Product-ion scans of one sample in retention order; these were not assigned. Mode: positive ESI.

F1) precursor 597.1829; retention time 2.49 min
[67.058,4%]
[215.086,5%]
[224.871,12%]
[303.322,5%]
[325.068,8%]
[343.077,100%]
[353.061,8%]
[371.071,23%]
[569.182,8%]

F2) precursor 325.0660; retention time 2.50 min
[80.948,27%]
[162.051,10%]
[180.157,10%]
[218.127,100%]
[253.055,45%]
[288.070,12%]
[303.308,12%]
[303.341,12%]

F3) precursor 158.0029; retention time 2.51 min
[72.081,4%]
[78.998,8%]
[95.049,1%]
[97.008,34%]
[106.992,22%]
[113.060,4%]
[116.071,1%]
[120.024,1%]
[125.003,100%]
[130.065,34%]
[148.018,4%]

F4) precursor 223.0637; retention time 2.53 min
[91.057,50%]
[95.085,27%]
[195.148,38%]
[219.843,100%]
[219.868,56%]

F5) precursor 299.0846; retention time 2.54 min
[60.080,5%]
[76.973,7%]
[213.047,22%]
[222.954,9%]
[222.976,19%]
[255.095,100%]
[299.089,91%]

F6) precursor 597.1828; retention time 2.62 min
[288.071,2%]
[297.071,1%]
[325.067,2%]
[327.081,1%]
[342.081,2%]
[343.077,100%]
[353.061,14%]
[371.072,5%]
[569.188,10%]

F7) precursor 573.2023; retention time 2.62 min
[75.888,1%]
[84.960,2%]
[145.812,1%]
[218.256,8%]
[245.237,1%]
[246.047,1%]
[283.075,8%]
[301.046,3%]
[301.086,100%]
[301.126,2%]
[303.337,2%]
[314.333,1%]
[319.053,1%]
[319.096,58%]
[324.101,4%]
[329.039,2%]
[329.081,31%]
[347.090,7%]
[360.396,2%]

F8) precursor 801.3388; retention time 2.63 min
[64.904,4%]
[217.863,20%]
[217.890,25%]
[283.262,4%]
[303.119,42%]
[303.311,6%]
[303.343,6%]
[313.103,100%]
[321.128,16%]
[331.114,42%]
[414.015,5%]

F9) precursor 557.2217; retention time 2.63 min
[60.088,4%]
[285.109,6%]
[303.119,68%]
[303.342,5%]
[313.103,100%]
[321.129,29%]
[331.113,40%]
[456.766,4%]

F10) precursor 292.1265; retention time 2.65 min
[64.885,4%]
[70.041,100%]
[74.097,11%]
[125.015,22%]
[125.025,5%]
[169.043,5%]
[178.084,7%]
[224.861,10%]
[292.124,60%]

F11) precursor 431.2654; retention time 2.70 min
[57.071,15%]
[74.097,100%]
[186.964,4%]
[287.804,4%]
[301.130,5%]
[312.167,9%]
[337.342,4%]
[399.173,9%]
[415.404,5%]

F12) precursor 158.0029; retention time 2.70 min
[69.034,1%]
[72.081,4%]
[78.998,9%]
[97.008,38%]
[106.992,21%]
[113.060,4%]
[120.024,1%]
[125.003,100%]
[130.065,3%]
[148.018,4%]

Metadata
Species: Escherichia coli
Mass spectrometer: Q Exactive HF
Preparation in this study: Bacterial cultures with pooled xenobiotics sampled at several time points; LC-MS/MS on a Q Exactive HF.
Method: Q Exactive HF
Time: time point 2
Title: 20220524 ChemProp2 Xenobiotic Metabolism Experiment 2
